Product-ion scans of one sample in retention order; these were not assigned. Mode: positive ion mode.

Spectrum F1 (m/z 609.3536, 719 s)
114.9663 / 6 | 119.9510 / 5 | 169.0804 / 6 | 184.0750 / 7 | 207.0238 / 6
277.2148 / 11 | 313.2811 / 10 | 371.0984 / 10 | 378.3444 / 6 | 439.7376 / 6
533.5196 / 7 | 565.2629 / 6 | 607.3260 / 11 | 609.3587 / 100

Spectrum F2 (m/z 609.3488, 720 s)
99.0824 / 5 | 122.0679 / 5 | 124.9382 / 4 | 163.1130 / 4 | 184.0721 / 8
215.1068 / 4 | 271.1564 / 6 | 293.1310 / 5 | 356.0600 / 4 | 369.1852 / 4
429.1205 / 5 | 506.3486 / 4 | 557.4689 / 4 | 609.3525 / 100

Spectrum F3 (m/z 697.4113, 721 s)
124.9967 / 4 | 166.0871 / 4 | 174.9835 / 6 | 184.0744 / 22 | 235.1078 / 5
329.1587 / 10 | 349.2023 / 5 | 367.1377 / 7 | 483.2108 / 5 | 527.2945 / 6
675.6065 / 7 | 676.6039 / 13 | 695.6374 / 7 | 697.4149 / 100

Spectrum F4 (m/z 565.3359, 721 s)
138.0459 / 5 | 164.0799 / 6 | 196.9890 / 5 | 251.0570 / 7 | 275.0586 / 7
279.1187 / 6 | 279.1621 / 7 | 282.2885 / 10 | 310.3063 / 15 | 339.1645 / 7
383.4326 / 6 | 563.2706 / 11 | 563.4288 / 14 | 565.3344 / 100

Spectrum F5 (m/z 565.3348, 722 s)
83.0881 / 6 | 269.0389 / 5 | 282.2789 / 7 | 296.8757 / 7 | 300.3156 / 5
308.1543 / 6 | 309.3268 / 5 | 310.3103 / 11 | 315.1465 / 6 | 316.9649 / 6
373.1251 / 6 | 563.2603 / 8 | 563.4291 / 10 | 565.3325 / 100

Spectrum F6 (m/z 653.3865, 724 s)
156.0217 / 4 | 227.0933 / 4 | 228.0993 / 7 | 322.2397 / 4 | 325.1602 / 5
367.1367 / 4 | 391.2562 / 4 | 435.7673 / 4 | 536.3371 / 4 | 576.6261 / 4
633.5140 / 5 | 650.4347 / 4 | 651.3255 / 4 | 653.3865 / 100

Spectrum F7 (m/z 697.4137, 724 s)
123.0818 / 8 | 153.0891 / 6 | 155.0683 / 8 | 184.0762 / 20 | 210.0910 / 7
355.0694 / 6 | 397.1800 / 7 | 402.0722 / 6 | 403.2451 / 6 | 673.6538 / 7
676.6188 / 9 | 694.6323 / 12 | 695.3423 / 6 | 697.4097 / 100

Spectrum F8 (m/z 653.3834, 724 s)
117.9623 / 4 | 121.1024 / 5 | 181.9385 / 5 | 184.0713 / 7 | 214.2696 / 4
239.0489 / 5 | 347.2553 / 9 | 354.1354 / 5 | 369.1901 / 5 | 502.3437 / 5
506.3529 / 5 | 551.5731 / 5 | 650.3756 / 5 | 653.3876 / 100

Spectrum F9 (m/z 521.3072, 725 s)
80.9519 / 10 | 99.0480 / 11 | 135.1248 / 11 | 138.0620 / 10 | 184.0735 / 26
217.0657 / 11 | 225.0781 / 12 | 249.1805 / 10 | 250.2545 / 14 | 267.0030 / 11
269.2819 / 10 | 291.1524 / 11 | 308.0258 / 11 | 521.3080 / 100

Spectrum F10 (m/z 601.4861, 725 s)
149.1328 / 20 | 165.9883 / 25 | 167.0734 / 19 | 179.0027 / 45 | 180.0042 / 23
181.0025 / 30 | 194.9976 / 32 | 197.0127 / 37 | 199.0107 / 22 | 213.0098 / 50
223.0968 / 19 | 229.0011 / 68 | 267.0907 / 23 | 601.4789 / 100

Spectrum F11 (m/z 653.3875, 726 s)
109.0981 / 5 | 184.0736 / 12 | 199.0254 / 5 | 223.0914 / 4 | 233.0726 / 7
239.1210 / 5 | 295.0997 / 6 | 495.2715 / 6 | 504.4065 / 5 | 649.5106 / 4
650.4512 / 7 | 651.3272 / 7 | 651.4346 / 10 | 653.3890 / 100

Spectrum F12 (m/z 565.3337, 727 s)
111.0871 / 5 | 140.0453 / 5 | 173.9982 / 6 | 179.0693 / 6 | 207.1103 / 8
225.0334 / 6 | 265.1697 / 5 | 269.1782 / 6 | 295.2267 / 6 | 310.3116 / 26
331.1515 / 8 | 433.2309 / 9 | 563.4150 / 12 | 565.3324 / 100

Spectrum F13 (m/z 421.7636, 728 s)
86.0982 / 100 | 125.0005 / 48 | 148.9867 / 19 | 163.0138 / 87 | 170.9995 / 20
174.9951 / 20 | 181.0264 / 24 | 184.0739 / 52 | 185.0121 / 29 | 207.0663 / 19
211.0284 / 38 | 337.1675 / 65 | 339.1658 / 41 | 363.1594 / 31

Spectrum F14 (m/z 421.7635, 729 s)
86.0985 / 33 | 124.9986 / 24 | 140.9889 / 20 | 154.9992 / 21 | 163.0177 / 29
184.0746 / 100 | 189.0091 / 30 | 191.0022 / 17 | 207.0630 / 17 | 213.0253 / 18
334.1721 / 20 | 337.1678 / 28 | 338.1736 / 25 | 421.7604 / 24

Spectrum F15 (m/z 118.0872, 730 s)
76.9341 / 13 | 85.9483 / 1 | 98.9507 / 2 | 108.9512 / 2 | 118.0876 / 100

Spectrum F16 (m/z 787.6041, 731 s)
125.0008 / 6 | 184.0742 / 100 | 185.0773 / 10 | 783.5728 / 9 | 784.5749 / 5
787.6054 / 12

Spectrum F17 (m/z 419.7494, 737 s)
81.0698 / 19 | 86.0981 / 72 | 125.0000 / 32 | 163.0139 / 19 | 167.0369 / 19
169.0143 / 21 | 170.9932 / 23 | 181.0277 / 23 | 183.0350 / 22 | 184.0763 / 100
185.0144 / 19 | 209.0846 / 19 | 225.0383 / 20 | 337.1678 / 53

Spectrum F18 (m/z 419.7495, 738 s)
86.0974 / 43 | 124.9990 / 57 | 143.0017 / 28 | 157.0132 / 35 | 163.0169 / 42
169.0140 / 31 | 181.0305 / 34 | 184.0751 / 100 | 191.0314 / 29 | 225.0456 / 34
229.0341 / 28 | 334.1805 / 28 | 337.1700 / 80 | 363.1612 / 47

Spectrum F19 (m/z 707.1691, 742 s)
149.0475 / 6 | 184.0741 / 36 | 207.0340 / 7 | 223.0653 / 7 | 268.0012 / 5
282.0556 / 7 | 299.0659 / 8 | 300.0629 / 5 | 357.0675 / 7 | 359.0276 / 5
360.0287 / 6 | 372.0999 / 9 | 373.1028 / 7 | 707.1681 / 100

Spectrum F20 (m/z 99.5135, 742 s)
79.0019 / 9 | 87.9770 / 8 | 88.0055 / 92 | 88.1033 / 5 | 89.0031 / 30
93.0004 / 7 | 97.0105 / 100 | 98.0072 / 21

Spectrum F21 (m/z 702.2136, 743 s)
184.0751 / 93 | 223.0639 / 58 | 225.0431 / 54 | 266.9982 / 34 | 281.0526 / 35
297.0859 / 31 | 299.0617 / 44 | 355.0702 / 66 | 356.0730 / 30 | 371.1038 / 83
372.1022 / 42 | 429.0840 / 34 | 445.1224 / 100 | 698.4156 / 30

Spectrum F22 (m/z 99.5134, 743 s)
76.9348 / 6 | 79.0037 / 7 | 79.9974 / 6 | 83.9989 / 6 | 88.0052 / 45
89.0011 / 21 | 97.0115 / 100 | 97.1072 / 6 | 98.0085 / 34

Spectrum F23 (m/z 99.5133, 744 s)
77.9996 / 9 | 79.0003 / 29 | 83.9984 / 11 | 88.0063 / 74 | 89.0036 / 24
93.0034 / 8 | 97.0115 / 100 | 98.0072 / 90

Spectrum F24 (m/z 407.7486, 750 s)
86.0969 / 74 | 125.0007 / 79 | 163.0160 / 48 | 169.0204 / 27 | 174.9919 / 31
181.0269 / 24 | 181.0513 / 26 | 184.0737 / 81 | 189.0078 / 25 | 203.0225 / 34
225.0422 / 22 | 337.1654 / 100 | 338.1765 / 39 | 339.1664 / 79

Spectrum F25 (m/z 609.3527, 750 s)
225.0357 / 3 | 244.1337 / 3 | 249.0454 / 3 | 282.2806 / 6 | 283.2778 / 3
307.2782 / 3 | 376.1670 / 3 | 461.2441 / 3 | 588.5367 / 3 | 591.3649 / 3
606.4097 / 4 | 607.3345 / 8 | 607.5795 / 4 | 609.3566 / 100

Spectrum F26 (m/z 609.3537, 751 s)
123.1172 / 3 | 125.0593 / 3 | 184.0739 / 8 | 221.1186 / 3 | 278.2568 / 3
283.2616 / 4 | 310.3133 / 7 | 321.0689 / 3 | 353.1540 / 3 | 375.1598 / 3
589.4739 / 5 | 606.3310 / 4 | 607.3168 / 5 | 609.3524 / 100

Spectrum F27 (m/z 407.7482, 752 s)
86.0983 / 59 | 125.0034 / 23 | 163.0174 / 32 | 174.9913 / 14 | 184.0748 / 46
189.0055 / 27 | 191.0039 / 18 | 225.0399 / 14 | 335.1508 / 17 | 337.1665 / 100
338.1776 / 16 | 339.1661 / 26 | 340.1664 / 14 | 407.7503 / 28

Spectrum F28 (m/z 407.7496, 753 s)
86.0980 / 46 | 124.9987 / 32 | 131.0014 / 16 | 163.0182 / 33 | 174.9924 / 17
181.0291 / 19 | 184.0760 / 67 | 189.0067 / 27 | 191.0075 / 15 | 199.0022 / 16
337.1673 / 100 | 338.1696 / 15 | 339.1682 / 34 | 407.7457 / 22

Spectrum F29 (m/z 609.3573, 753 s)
93.0734 / 3 | 123.0445 / 2 | 154.0977 / 2 | 184.0780 / 3 | 189.0009 / 2
207.1044 / 2 | 292.8351 / 3 | 355.0695 / 3 | 359.1674 / 2 | 587.6848 / 2
592.5866 / 2 | 607.3317 / 3 | 607.5708 / 3 | 609.3589 / 100

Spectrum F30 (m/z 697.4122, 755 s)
153.1281 / 3 | 184.0680 / 6 | 271.1148 / 6 | 281.0518 / 3 | 284.2595 / 4
285.0130 / 5 | 315.1462 / 3 | 329.1547 / 4 | 345.1882 / 3 | 384.3293 / 3
434.2291 / 3 | 676.5918 / 3 | 694.6074 / 4 | 697.4154 / 100

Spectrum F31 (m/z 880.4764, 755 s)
87.1028 / 6 | 97.0260 / 5 | 184.0731 / 35 | 283.2815 / 6 | 289.9830 / 6
303.9851 / 6 | 305.9799 / 100 | 306.9871 / 19 | 307.9749 / 6 | 611.4672 / 8
625.5350 / 6 | 655.4543 / 5 | 878.4904 / 7 | 880.4743 / 55

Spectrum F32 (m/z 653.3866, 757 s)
102.0687 / 4 | 111.1075 / 3 | 140.0451 / 3 | 173.0940 / 3 | 184.0732 / 17
231.0904 / 3 | 238.1165 / 3 | 271.1231 / 4 | 319.7878 / 3 | 367.2144 / 3
615.9586 / 3 | 650.4365 / 3 | 651.0179 / 3 | 653.3867 / 100

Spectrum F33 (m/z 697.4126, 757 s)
184.0739 / 11 | 200.0040 / 4 | 263.1327 / 4 | 271.1513 / 5 | 287.1133 / 4
293.1394 / 3 | 315.1774 / 6 | 447.2177 / 4 | 504.3290 / 5 | 676.6027 / 5
693.6077 / 5 | 694.4623 / 4 | 694.6224 / 4 | 697.4150 / 100

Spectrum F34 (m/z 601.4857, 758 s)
83.8945 / 8 | 135.0335 / 8 | 164.9870 / 34 | 179.0016 / 31 | 180.9815 / 26
194.9966 / 20 | 197.0182 / 13 | 198.9907 / 12 | 213.0068 / 14 | 214.9927 / 16
228.9995 / 14 | 247.0168 / 8 | 277.2139 / 8 | 601.4868 / 100

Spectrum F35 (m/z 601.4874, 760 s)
164.9911 / 18 | 165.9861 / 12 | 179.0016 / 50 | 180.9841 / 14 | 181.0852 / 10
196.9749 / 13 | 197.0150 / 28 | 210.9890 / 20 | 213.0055 / 29 | 214.0077 / 13
229.0027 / 26 | 247.0107 / 11 | 283.1225 / 12 | 601.4849 / 100

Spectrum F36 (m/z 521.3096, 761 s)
81.0732 / 4 | 97.0609 / 4 | 118.0886 / 4 | 147.1147 / 4 | 183.0627 / 4
184.0746 / 7 | 223.0706 / 5 | 235.1405 / 3 | 237.1161 / 5 | 293.1396 / 4
478.3485 / 4 | 503.2240 / 4 | 519.4283 / 4 | 521.3087 / 100

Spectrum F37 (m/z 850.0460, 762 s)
146.9837 / 10 | 184.0748 / 56 | 185.0772 / 8 | 223.0599 / 7 | 355.0688 / 14
359.0223 / 10 | 478.3257 / 27 | 502.3298 / 18 | 675.9825 / 8 | 787.2263 / 10
807.9999 / 100 | 809.0016 / 16 | 847.5629 / 36 | 850.0464 / 14

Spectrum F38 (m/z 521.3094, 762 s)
111.0824 / 2 | 153.0896 / 3 | 198.0837 / 2 | 249.1179 / 3 | 270.3171 / 5
271.2042 / 3 | 291.1574 / 3 | 295.1135 / 2 | 298.3464 / 5 | 312.0135 / 3
361.1471 / 3 | 519.2885 / 5 | 519.3321 / 4 | 521.3095 / 100

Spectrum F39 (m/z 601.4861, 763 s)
164.9849 / 21 | 179.0030 / 38 | 180.9822 / 17 | 194.9962 / 30 | 197.0137 / 24
197.9769 / 12 | 198.9928 / 28 | 200.9885 / 10 | 213.0061 / 21 | 214.9931 / 17
229.0037 / 32 | 267.0842 / 11 | 599.3685 / 11 | 601.4903 / 100

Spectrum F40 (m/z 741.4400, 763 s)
184.0729 / 33 | 185.0768 / 4 | 199.0560 / 4 | 249.0743 / 3 | 271.1554 / 5
281.0546 / 4 | 299.0628 / 4 | 300.0610 / 4 | 341.0246 / 3 | 359.0333 / 5
507.2492 / 5 | 737.6027 / 4 | 738.4802 / 4 | 741.4395 / 100

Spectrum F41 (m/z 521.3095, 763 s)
89.0594 / 3 | 101.0714 / 3 | 163.0748 / 3 | 233.0327 / 3 | 271.1180 / 5
276.9758 / 3 | 298.3422 / 5 | 310.1508 / 3 | 365.1768 / 3 | 377.1928 / 3
459.9725 / 3 | 505.6145 / 3 | 518.3568 / 4 | 521.3107 / 100

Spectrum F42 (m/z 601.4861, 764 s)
121.0656 / 9 | 164.9860 / 23 | 179.0010 / 42 | 180.0022 / 8 | 180.9808 / 14
194.9978 / 26 | 196.9767 / 11 | 197.0118 / 26 | 213.0072 / 24 | 229.0027 / 21
230.0001 / 11 | 281.1078 / 9 | 599.5554 / 8 | 601.4905 / 100

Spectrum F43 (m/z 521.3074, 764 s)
89.0633 / 4 | 95.0861 / 4 | 101.0711 / 3 | 149.0457 / 3 | 181.1247 / 4
298.3532 / 4 | 356.1945 / 3 | 475.3096 / 3 | 502.3107 / 3 | 519.2659 / 4
519.3120 / 4 | 519.3563 / 3 | 519.4142 / 4 | 521.3087 / 100

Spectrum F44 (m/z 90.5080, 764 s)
79.0023 / 13 | 79.9965 / 23 | 84.9461 / 10 | 86.9063 / 14 | 88.0050 / 100
89.0018 / 51

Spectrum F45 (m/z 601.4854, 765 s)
164.9865 / 15 | 179.0027 / 42 | 180.9796 / 15 | 194.9963 / 27 | 197.0123 / 14
198.9926 / 11 | 210.9903 / 6 | 213.0100 / 17 | 214.9832 / 12 | 215.9773 / 6
229.0032 / 17 | 265.0751 / 7 | 283.0847 / 9 | 601.4893 / 100

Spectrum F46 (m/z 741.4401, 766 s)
81.0729 / 4 | 125.0011 / 6 | 155.0677 / 4 | 184.0752 / 29 | 207.0366 / 5
271.1241 / 5 | 299.0703 / 7 | 429.0915 / 8 | 491.2357 / 4 | 504.1069 / 4
713.7999 / 5 | 738.5604 / 4 | 739.4955 / 4 | 741.4337 / 100

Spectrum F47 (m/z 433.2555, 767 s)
86.0971 / 12 | 87.0455 / 10 | 111.0822 / 10 | 130.0838 / 9 | 163.0259 / 9
173.0153 / 10 | 184.0703 / 16 | 389.2890 / 20 | 393.2875 / 11 | 397.7839 / 9
410.7780 / 13 | 413.8897 / 9 | 431.2317 / 16 | 433.2560 / 100

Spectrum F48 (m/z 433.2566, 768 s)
91.0551 / 13 | 123.0475 / 21 | 140.9998 / 13 | 147.0857 / 11 | 153.0215 / 12
185.0085 / 14 | 201.0719 / 13 | 209.1204 / 17 | 212.1418 / 13 | 219.1372 / 13
255.2292 / 11 | 310.8067 / 12 | 393.2985 / 12 | 433.2622 / 100

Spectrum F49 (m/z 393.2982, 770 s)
116.9710 / 9 | 134.0975 / 37 | 184.0752 / 31 | 191.0683 / 15 | 203.1046 / 10
211.0918 / 9 | 263.1566 / 14 | 291.1238 / 10 | 318.3915 / 12 | 322.2444 / 12
339.4049 / 10 | 375.1949 / 9 | 391.2383 / 14 | 393.2967 / 100

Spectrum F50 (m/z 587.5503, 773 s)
86.0968 / 16 | 165.0493 / 10 | 207.1036 / 10 | 209.0892 / 16 | 251.1270 / 13
252.1313 / 11 | 310.3180 / 13 | 335.1899 / 11 | 344.1021 / 13 | 447.2674 / 10
478.3248 / 14 | 585.3156 / 21 | 585.3720 / 14 | 587.5485 / 100

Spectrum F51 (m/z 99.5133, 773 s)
79.0014 / 20 | 88.0061 / 86 | 89.0060 / 18 | 93.0027 / 8 | 94.0015 / 10
97.0113 / 100 | 98.0084 / 40

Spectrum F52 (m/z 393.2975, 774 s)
109.0670 / 7 | 125.0057 / 8 | 125.0956 / 8 | 134.0950 / 12 | 153.1189 / 7
176.0858 / 7 | 189.1092 / 7 | 200.0634 / 8 | 221.1131 / 11 | 223.0934 / 8
249.1061 / 11 | 281.1800 / 7 | 385.8735 / 8 | 393.2945 / 100

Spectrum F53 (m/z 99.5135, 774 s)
78.9996 / 12 | 88.0054 / 35 | 89.0026 / 5 | 97.0107 / 100 | 98.0076 / 36

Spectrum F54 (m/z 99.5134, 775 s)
78.9997 / 10 | 79.9991 / 4 | 88.0053 / 46 | 89.0048 / 29 | 97.0109 / 100
97.0813 / 4 | 98.0099 / 33

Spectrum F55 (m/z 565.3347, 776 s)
117.9613 / 4 | 184.0751 / 5 | 282.2802 / 13 | 283.1226 / 5 | 283.2839 / 7
298.3170 / 4 | 299.3059 / 3 | 310.3131 / 18 | 311.3063 / 4 | 327.3417 / 7
562.5105 / 5 | 563.2731 / 5 | 563.3038 / 7 | 565.3323 / 100

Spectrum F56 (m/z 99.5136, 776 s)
78.9997 / 9 | 82.0678 / 4 | 83.9974 / 9 | 88.0058 / 48 | 88.0359 / 5
89.0037 / 27 | 91.0088 / 6 | 97.0103 / 100 | 98.0085 / 47

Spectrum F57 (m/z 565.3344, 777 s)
95.0852 / 4 | 123.0515 / 4 | 184.0737 / 4 | 266.9589 / 3 | 281.2950 / 4
282.2784 / 16 | 283.2822 / 3 | 309.3243 / 8 | 310.3113 / 30 | 311.3164 / 5
415.0082 / 3 | 563.2987 / 3 | 563.4067 / 4 | 565.3341 / 100

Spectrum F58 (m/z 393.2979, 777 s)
123.0779 / 10 | 131.0482 / 9 | 184.0702 / 12 | 191.0973 / 9 | 196.1365 / 10
218.0806 / 9 | 233.1063 / 10 | 240.9235 / 8 | 272.1608 / 8 | 341.2018 / 8
355.2568 / 9 | 362.2736 / 8 | 377.3167 / 11 | 393.2943 / 100

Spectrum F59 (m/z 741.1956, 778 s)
167.0571 / 33 | 207.0339 / 27 | 225.0432 / 39 | 239.0973 / 30 | 266.9982 / 26
281.0529 / 50 | 299.0639 / 100 | 300.0626 / 48 | 326.9664 / 21 | 355.0706 / 25
359.0272 / 28 | 429.0889 / 29 | 503.1069 / 42 | 504.1091 / 25

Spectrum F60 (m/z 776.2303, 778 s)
86.0978 / 25 | 146.9824 / 77 | 184.0739 / 100 | 223.0641 / 27 | 225.0437 / 26
267.0005 / 24 | 299.0623 / 49 | 355.0703 / 60 | 359.0263 / 25 | 371.1026 / 59
372.1046 / 31 | 445.1205 / 26 | 575.5032 / 26 | 597.4855 / 30

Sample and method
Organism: Mus musculus
MS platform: maXis 4G
Study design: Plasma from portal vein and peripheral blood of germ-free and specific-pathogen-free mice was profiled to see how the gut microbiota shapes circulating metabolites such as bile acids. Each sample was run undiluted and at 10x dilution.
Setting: specific-pathogen-free
Dose: 10x dilution
Extract: methanol
Material: portal vein blood plasma
Study: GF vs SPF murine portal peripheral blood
